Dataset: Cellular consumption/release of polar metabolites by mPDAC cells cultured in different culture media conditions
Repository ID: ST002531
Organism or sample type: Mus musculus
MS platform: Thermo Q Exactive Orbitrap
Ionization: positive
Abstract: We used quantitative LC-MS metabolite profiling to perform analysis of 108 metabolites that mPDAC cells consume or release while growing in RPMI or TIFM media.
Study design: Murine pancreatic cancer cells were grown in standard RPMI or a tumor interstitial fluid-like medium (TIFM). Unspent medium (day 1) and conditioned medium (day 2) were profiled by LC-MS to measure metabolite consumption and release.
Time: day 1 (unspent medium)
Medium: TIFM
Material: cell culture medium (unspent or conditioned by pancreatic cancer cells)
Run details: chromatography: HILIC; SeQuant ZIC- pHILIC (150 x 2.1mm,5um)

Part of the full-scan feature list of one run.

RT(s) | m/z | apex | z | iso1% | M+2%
795 | 680.481 | 3.9e4 | - | - | -
795 | 179.064 | 3.7e4 | - | - | -
796 | 144.102 | 3.2e5 | - | - | -
796 | 212.129 | 6.3e4 | - | - | -
796 | 92.071 | 5.8e4 | - | - | -
796 | 293.223 | 5.5e4 | - | - | -
796 | 96.045 | 5.1e4 | - | - | -
796 | 330.203 | 5.0e4 | - | - | -
796 | 214.181 | 4.6e4 | - | - | -
796 | 189.135 | 3.8e4 | - | - | -
797 | 158.101 | 4.2e4 | - | - | -
798 | 196.159 | 2.0e5 | - | - | -
798 | 401.888 | 3.8e4 | - | - | -
799 | 138.122 | 6.0e4 | - | - | -
799 | 164.113 | 5.8e4 | - | - | -
799 | 114.092 | 4.3e4 | - | - | -
799 | 155.081 | 3.9e4 | - | - | -
801 | 142.948 | 1.4e5 | - | - | -
801 | 104.067 | 6.5e4 | - | - | -
801 | 284.197 | 3.7e4 | - | - | -
802 | 105.043 | 6.7e5 | - | - | -
804 | 137.083 | 4.6e4 | - | - | -
805 | 168.152 | 1.5e5 | - | - | -
805 | 161.129 | 6.0e4 | - | - | -
808 | 326.197 | 5.4e4 | - | - | -
808 | 133.114 | 5.3e4 | - | - | -
808 | 391.961 | 4.1e4 | - | - | -
808 | 399.892 | 4.0e4 | - | - | -
812 | 424.001 | 4.5e4 | - | - | -
814 | 180.087 | 4.5e4 | - | - | -
814 | 239.150 | 4.0e4 | - | - | -
815 | 105.074 | 2.5e5 | - | - | -
815 | 320.215 | 1.4e5 | - | - | -
818 | 122.082 | 4.5e4 | - | - | -
821 | 104.107 | 9.3e5 | - | - | -
821 | 261.122 | 4.6e5 | - | - | -
821 | 250.178 | 4.8e4 | - | - | -
822 | 316.189 | 8.5e4 | - | - | -
824 | 360.324 | 5.4e4 | - | - | -
825 | 105.043 | 8.9e5 | 1 | 5 | -
825 | 104.075 | 6.2e4 | - | - | -
826 | 302.148 | 8.6e4 | - | - | -
826 | 262.125 | 6.8e4 | - | - | -
826 | 277.096 | 3.8e4 | - | - | -
831 | 136.043 | 6.9e4 | - | - | -
831 | 424.024 | 4.1e4 | - | - | -
831 | 159.077 | 3.9e4 | - | - | -
835 | 378.902 | 4.6e4 | - | - | -
837 | 106.972 | 4.3e4 | - | - | -
837 | 212.082 | 4.2e4 | - | - | -
838 | 129.103 | 5.8e5 | - | - | -
838 | 147.107 | 1.7e5 | - | - | -
838 | 147.104 | 9.0e4 | - | - | -
839 | 189.098 | 4.2e4 | - | - | -
839 | 245.195 | 4.1e4 | - | - | -
839 | 278.249 | 3.9e4 | - | - | -
841 | 212.085 | 9.9e4 | - | - | -
841 | 250.052 | 5.4e4 | - | - | -
842 | 169.095 | 2.1e5 | - | - | -
842 | 159.517 | 7.9e4 | - | - | -
842 | 154.130 | 5.9e4 | - | - | -
842 | 251.136 | 4.3e4 | - | - | -
842 | 209.075 | 3.9e4 | - | - | -
842 | 481.018 | 3.9e4 | - | - | -
843 | 191.077 | 3.5e5 | - | - | -
843 | 152.130 | 3.1e5 | - | - | -
843 | 231.070 | 1.2e5 | - | - | -
843 | 130.081 | 1.1e5 | - | - | -
843 | 130.091 | 8.0e4 | - | - | -
843 | 129.076 | 5.7e4 | - | - | -
843 | 469.016 | 5.2e4 | - | - | -
843 | 225.091 | 4.8e4 | - | - | -
843 | 276.217 | 4.1e4 | - | - | -
843 | 159.578 | 3.9e4 | - | - | -
843 | 166.087 | 3.8e4 | - | - | -
844 | 358.201 | 4.1e5 | 1 | 13 | -
844 | 84.081 | 3.9e5 | - | - | -
844 | 135.123 | 6.7e4 | - | - | -
844 | 638.083 | 5.8e4 | - | - | -
845 | 129.103 | 7.3e5 | - | - | -
845 | 148.110 | 2.2e5 | - | - | -
845 | 212.106 | 1.0e5 | - | - | -
845 | 197.097 | 6.8e4 | - | - | -
845 | 89.098 | 5.3e4 | - | - | -
845 | 246.134 | 4.9e4 | - | - | -
845 | 191.103 | 4.7e4 | - | - | -
845 | 342.203 | 4.0e4 | - | - | -
845 | 311.234 | 3.9e4 | - | - | -
845 | 209.154 | 3.8e4 | - | - | -
847 | 266.135 | 9.7e4 | - | - | -
847 | 364.221 | 7.1e4 | - | - | -
847 | 135.103 | 6.7e4 | - | - | -
847 | 315.159 | 5.7e4 | - | - | -
847 | 184.109 | 5.4e4 | - | - | -
847 | 424.003 | 5.0e4 | - | - | -
847 | 297.042 | 4.1e4 | - | - | -
847 | 212.110 | 4.1e4 | - | - | -
848 | 84.081 | 3.7e5 | - | - | -
848 | 147.121 | 1.2e5 | - | - | -
848 | 130.082 | 9.4e4 | - | - | -
848 | 235.081 | 5.9e4 | - | - | -
848 | 147.094 | 5.2e4 | - | - | -
848 | 131.084 | 4.4e4 | - | - | -
848 | 156.102 | 4.2e4 | - | - | -
848 | 662.515 | 4.0e4 | - | - | -
848 | 198.124 | 3.9e4 | - | - | -
849 | 396.916 | 5.0e4 | - | - | -
849 | 149.120 | 3.9e4 | - | - | -
849 | 236.129 | 3.7e4 | - | - | -
850 | 149.118 | 1.1e5 | - | - | -
850 | 363.047 | 6.2e4 | - | - | -
850 | 193.095 | 4.7e4 | - | - | -
852 | 130.092 | 6.4e4 | - | - | -
852 | 246.207 | 4.6e4 | - | - | -
853 | 79.990 | 5.1e4 | - | - | -
853 | 405.200 | 5.1e4 | - | - | -
855 | 212.087 | 6.2e4 | - | - | -
855 | 335.158 | 4.8e4 | - | - | -
855 | 138.058 | 4.6e4 | - | - | -
855 | 283.166 | 4.1e4 | - | - | -
856 | 133.061 | 3.9e4 | - | - | -
856 | 102.092 | 3.8e4 | - | - | -
858 | 106.046 | 3.8e4 | - | - | -
859 | 136.097 | 4.3e4 | - | - | -
862 | 74.079 | 1.3e5 | - | - | -
862 | 375.938 | 6.2e4 | - | - | -
862 | 273.961 | 4.7e4 | - | - | -
862 | 422.870 | 3.7e4 | - | - | -
864 | 274.937 | 5.7e4 | - | - | -
864 | 276.145 | 4.3e4 | - | - | -
865 | 106.972 | 4.1e4 | - | - | -
865 | 399.892 | 3.9e4 | - | - | -
866 | 186.944 | 6.5e4 | - | - | -
867 | 181.108 | 9.7e4 | - | - | -
867 | 668.210 | 8.0e4 | - | - | -
867 | 144.928 | 7.4e4 | - | - | -
867 | 74.060 | 6.5e4 | - | - | -
867 | 96.045 | 3.8e4 | - | - | -
868 | 76.030 | 9.6e4 | - | - | -
868 | 130.108 | 8.1e4 | - | - | -
868 | 132.066 | 7.4e4 | - | - | -
870 | 224.276 | 7.6e4 | - | - | -
870 | 98.836 | 6.4e4 | - | - | -
870 | 181.090 | 5.5e4 | - | - | -
871 | 167.070 | 7.6e4 | - | - | -
871 | 297.961 | 6.9e4 | - | - | -
871 | 85.051 | 5.9e4 | - | - | -
871 | 94.785 | 5.1e4 | - | - | -
871 | 82.284 | 4.6e4 | - | - | -
872 | 181.126 | 4.7e5 | - | - | -
872 | 181.122 | 3.8e5 | - | - | -
872 | 259.117 | 2.6e5 | - | - | -
872 | 335.028 | 1.2e5 | - | - | -
872 | 98.840 | 8.1e4 | - | - | -
872 | 75.070 | 8.0e4 | - | - | -
872 | 149.337 | 6.6e4 | - | - | -
872 | 76.094 | 6.1e4 | - | - | -
873 | 104.107 | 7.5e5 | - | - | -
873 | 74.077 | 9.4e4 | - | - | -
873 | 168.776 | 8.3e4 | - | - | -
873 | 167.082 | 8.1e4 | - | - | -
873 | 109.809 | 6.8e4 | - | - | -
873 | 89.217 | 6.7e4 | - | - | -
873 | 85.206 | 5.4e4 | - | - | -
873 | 98.820 | 4.3e4 | - | - | -
874 | 181.160 | 6.4e5 | - | - | -
874 | 181.165 | 5.1e5 | - | - | -
874 | 638.072 | 1.9e5 | - | - | -
874 | 865.325 | 1.3e5 | - | - | -
874 | 232.649 | 8.2e4 | - | - | -
874 | 287.221 | 7.8e4 | - | - | -
874 | 165.625 | 7.1e4 | - | - | -
874 | 437.020 | 7.1e4 | - | - | -
874 | 166.065 | 6.7e4 | - | - | -
874 | 152.945 | 6.0e4 | - | - | -
874 | 74.215 | 5.7e4 | - | - | -
874 | 121.901 | 5.7e4 | - | - | -
876 | 182.146 | 5.1e5 | - | - | -
876 | 181.114 | 4.0e5 | - | - | -
876 | 181.170 | 3.6e5 | - | - | -
876 | 75.070 | 1.2e5 | - | - | -
876 | 159.457 | 1.2e5 | - | - | -
876 | 250.891 | 1.1e5 | - | - | -
876 | 216.328 | 9.7e4 | - | - | -
876 | 160.181 | 9.4e4 | - | - | -
876 | 350.419 | 9.0e4 | - | - | -
876 | 245.197 | 8.3e4 | - | - | -
876 | 119.328 | 7.6e4 | - | - | -
876 | 102.128 | 7.5e4 | - | - | -
876 | 395.815 | 7.5e4 | - | - | -
876 | 81.207 | 6.4e4 | - | - | -
876 | 85.214 | 5.9e4 | - | - | -
877 | 203.121 | 4.6e5 | - | - | -
877 | 181.076 | 2.1e5 | - | - | -
877 | 76.031 | 1.2e5 | - | - | -
877 | 294.448 | 1.1e5 | - | - | -
877 | 146.713 | 7.8e4 | - | - | -
877 | 91.725 | 7.5e4 | - | - | -
877 | 102.889 | 6.3e4 | - | - | -
877 | 181.067 | 6.1e4 | - | - | -
877 | 86.032 | 5.8e4 | - | - | -
877 | 74.235 | 5.0e4 | - | - | -
877 | 74.221 | 4.7e4 | - | - | -
877 | 74.258 | 4.5e4 | - | - | -
878 | 181.124 | 3.2e5 | - | - | -
878 | 159.573 | 1.2e5 | - | - | -
878 | 523.466 | 1.2e5 | - | - | -
878 | 138.065 | 9.5e4 | - | - | -
878 | 98.811 | 8.4e4 | - | - | -
878 | 162.562 | 8.1e4 | - | - | -
878 | 192.272 | 7.9e4 | - | - | -
878 | 320.608 | 7.0e4 | - | - | -
878 | 104.427 | 6.8e4 | - | - | -
878 | 125.920 | 6.8e4 | - | - | -
878 | 90.458 | 6.5e4 | - | - | -
878 | 150.226 | 6.1e4 | - | - | -
878 | 82.647 | 5.8e4 | - | - | -
878 | 74.232 | 5.7e4 | - | - | -
878 | 73.305 | 5.5e4 | - | - | -
878 | 72.699 | 5.3e4 | - | - | -
878 | 93.019 | 5.3e4 | - | - | -
878 | 78.099 | 4.7e4 | - | - | -
879 | 181.162 | 6.2e5 | - | - | -
879 | 121.088 | 3.0e5 | - | - | -
879 | 662.497 | 1.1e5 | - | - | -
879 | 163.109 | 9.3e4 | - | - | -
879 | 184.731 | 9.1e4 | - | - | -
879 | 221.040 | 8.9e4 | - | - | -
879 | 107.608 | 8.2e4 | - | - | -
879 | 213.094 | 8.0e4 | - | - | -
879 | 360.179 | 7.8e4 | - | - | -
879 | 506.434 | 7.7e4 | - | - | -
879 | 133.073 | 7.1e4 | - | - | -
879 | 85.200 | 6.9e4 | - | - | -
879 | 115.618 | 6.8e4 | - | - | -
879 | 329.141 | 6.6e4 | - | - | -
879 | 85.211 | 6.4e4 | - | - | -
879 | 115.997 | 6.4e4 | - | - | -
879 | 106.000 | 5.6e4 | - | - | -
879 | 80.151 | 5.5e4 | - | - | -
880 | 74.079 | 7.5e5 | - | - | -
880 | 392.228 | 1.6e5 | - | - | -
880 | 335.057 | 1.2e5 | - | - | -
880 | 463.989 | 8.6e4 | - | - | -
880 | 97.534 | 8.6e4 | - | - | -
880 | 92.483 | 7.2e4 | - | - | -
880 | 119.963 | 6.9e4 | - | - | -
880 | 90.042 | 6.5e4 | - | - | -
880 | 98.802 | 5.2e4 | - | - | -
880 | 84.881 | 5.1e4 | - | - | -
882 | 179.133 | 5.3e5 | - | - | -
882 | 176.123 | 3.9e5 | - | - | -
882 | 424.003 | 1.1e5 | - | - | -
882 | 225.129 | 9.4e4 | - | - | -
882 | 384.583 | 8.9e4 | - | - | -
882 | 469.811 | 8.1e4 | - | - | -
882 | 464.304 | 7.8e4 | - | - | -
882 | 340.685 | 7.6e4 | - | - | -
882 | 238.200 | 7.4e4 | - | - | -
882 | 115.991 | 7.4e4 | - | - | -
882 | 94.786 | 7.1e4 | - | - | -
882 | 85.219 | 6.5e4 | - | - | -
882 | 79.115 | 6.3e4 | - | - | -
882 | 108.151 | 6.2e4 | - | - | -
882 | 72.399 | 5.8e4 | - | - | -
882 | 98.002 | 5.4e4 | - | - | -
883 | 225.103 | 2.2e5 | - | - | -
883 | 159.517 | 2.1e5 | - | - | -
883 | 163.129 | 1.8e5 | - | - | -
883 | 229.200 | 1.1e5 | - | - | -
883 | 133.080 | 1.1e5 | - | - | -
883 | 433.243 | 1.0e5 | - | - | -
883 | 159.576 | 9.4e4 | - | - | -
883 | 81.562 | 7.1e4 | - | - | -
883 | 74.852 | 6.9e4 | - | - | -
883 | 158.611 | 6.6e4 | - | - | -
883 | 360.172 | 6.4e4 | - | - | -
883 | 301.950 | 6.1e4 | - | - | -
883 | 312.401 | 6.1e4 | - | - | -
883 | 264.963 | 5.8e4 | - | - | -
883 | 130.864 | 5.7e4 | - | - | -
884 | 74.079 | 7.4e5 | - | - | -
884 | 136.146 | 1.2e5 | - | - | -
884 | 586.852 | 9.3e4 | - | - | -
884 | 185.129 | 8.7e4 | - | - | -
884 | 153.133 | 8.3e4 | - | - | -
884 | 188.445 | 8.3e4 | - | - | -
884 | 116.006 | 7.6e4 | - | - | -
884 | 96.145 | 7.0e4 | - | - | -
884 | 271.362 | 6.8e4 | - | - | -
884 | 86.420 | 6.4e4 | - | - | -
884 | 113.241 | 5.1e4 | - | - | -
884 | 88.810 | 4.9e4 | - | - | -
885 | 181.155 | 4.4e5 | - | - | -
885 | 90.091 | 8.8e4 | - | - | -
885 | 176.117 | 8.4e4 | - | - | -
885 | 144.157 | 7.5e4 | - | - | -
885 | 92.482 | 7.2e4 | - | - | -
885 | 99.431 | 6.7e4 | - | - | -
885 | 228.124 | 6.6e4 | - | - | -
885 | 179.951 | 6.6e4 | - | - | -
885 | 115.961 | 5.8e4 | - | - | -
885 | 168.077 | 5.3e4 | - | - | -
885 | 97.992 | 4.8e4 | - | - | -
886 | 180.160 | 1.8e5 | - | - | -
886 | 173.117 | 1.0e5 | - | - | -
886 | 424.009 | 9.8e4 | - | - | -
886 | 128.710 | 6.5e4 | - | - | -
886 | 73.917 | 5.4e4 | - | - | -
886 | 98.832 | 5.3e4 | - | - | -
886 | 74.228 | 5.3e4 | - | - | -
886 | 98.821 | 5.1e4 | - | - | -
886 | 102.889 | 4.9e4 | - | - | -
886 | 138.034 | 4.6e4 | - | - | -
886 | 74.244 | 4.6e4 | - | - | -
886 | 82.284 | 4.5e4 | - | - | -
888 | 181.119 | 3.6e5 | - | - | -
888 | 159.515 | 1.9e5 | - | - | -
888 | 350.413 | 9.8e4 | - | - | -
888 | 586.861 | 8.2e4 | - | - | -
888 | 138.056 | 5.9e4 | - | - | -
888 | 88.779 | 4.3e4 | - | - | -
889 | 553.820 | 9.3e4 | - | - | -
889 | 384.587 | 6.8e4 | - | - | -
889 | 74.540 | 5.3e4 | - | - | -
890 | 181.192 | 1.0e5 | - | - | -
890 | 103.087 | 5.9e4 | - | - | -
890 | 250.888 | 5.3e4 | - | - | -
891 | 181.077 | 9.7e4 | - | - | -
891 | 256.781 | 6.3e4 | - | - | -
891 | 138.067 | 6.2e4 | - | - | -
891 | 506.435 | 4.9e4 | - | - | -
892 | 279.160 | 1.0e5 | - | - | -
892 | 176.104 | 5.6e4 | - | - | -
892 | 205.904 | 5.5e4 | - | - | -
892 | 134.111 | 4.7e4 | - | - | -
892 | 75.486 | 3.9e4 | - | - | -
893 | 133.820 | 3.9e4 | - | - | -
897 | 113.108 | 4.0e4 | - | - | -
898 | 523.460 | 4.1e4 | - | - | -
899 | 181.075 | 5.7e4 | - | - | -
899 | 256.176 | 4.9e4 | - | - | -
899 | 394.353 | 4.4e4 | - | - | -
901 | 274.937 | 4.5e4 | - | - | -
903 | 134.101 | 4.1e4 | - | - | -
904 | 166.087 | 4.7e4 | - | - | -
906 | 212.105 | 7.6e4 | - | - | -
910 | 189.135 | 4.8e4 | - | - | -
921 | 259.171 | 6.3e4 | - | - | -
925 | 159.516 | 4.1e4 | - | - | -
930 | 105.043 | 8.1e5 | - | - | -
936 | 159.518 | 3.9e4 | - | - | -
941 | 104.075 | 5.0e4 | - | - | -
944 | 104.067 | 5.3e4 | - | - | -
947 | 105.043 | 8.2e5 | - | - | -
949 | 279.916 | 5.0e4 | - | - | -
952 | 274.960 | 8.0e4 | - | - | -
952 | 262.889 | 7.1e4 | - | - | -
952 | 284.871 | 6.0e4 | - | - | -
952 | 139.051 | 5.7e4 | - | - | -
954 | 257.934 | 2.2e5 | - | - | -
958 | 337.900 | 5.7e4 | - | - | -
959 | 354.926 | 3.9e4 | - | - | -
960 | 212.106 | 8.0e4 | - | - | -
